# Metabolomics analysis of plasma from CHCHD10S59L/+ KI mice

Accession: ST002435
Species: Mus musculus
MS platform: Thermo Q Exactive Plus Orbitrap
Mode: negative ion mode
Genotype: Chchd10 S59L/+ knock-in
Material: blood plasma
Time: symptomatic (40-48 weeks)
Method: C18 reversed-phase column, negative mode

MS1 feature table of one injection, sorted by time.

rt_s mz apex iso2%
857 145.923 3.4e5 -
857 396.892 3.0e5 -
857 379.922 1.6e5 -
857 114.989 1.9e5 -
857 433.333 8.7e5 -
857 501.321 2.5e5 -
857 644.852 1.7e5 -
858 491.323 3.4e5 -
858 328.904 2.6e5 -
858 440.890 3.4e5 -
858 327.255 2.1e5 -
859 576.865 2.7e5 -
859 304.914 4.8e5 -
859 134.894 2.8e5 -
859 121.028 1.5e5 -
860 514.894 8.5e5 -
860 718.857 2.5e5 -
860 449.151 1.9e5 -
860 352.286 1.6e5 -
860 582.882 5.8e5 -
860 342.873 2.3e5 -
860 142.928 1.5e5 -
860 509.397 2.2e5 -
861 698.427 1.5e5 -
861 100.932 6.1e5 -
861 650.869 3.6e5 -
861 552.368 2.7e5 -
861 268.869 1.7e5 -
862 636.388 2.5e5 -
862 429.302 1.8e5 -
863 421.297 3.2e5 -
863 329.249 6.5e5 -
863 299.223 1.6e5 -
864 115.907 3.2e5 -
864 698.321 2.3e5 -
864 368.318 2.2e5 -
864 313.239 1.5e5 -
864 100.925 5.1e5 -
865 772.326 5.3e5 -
865 173.926 4.3e5 -
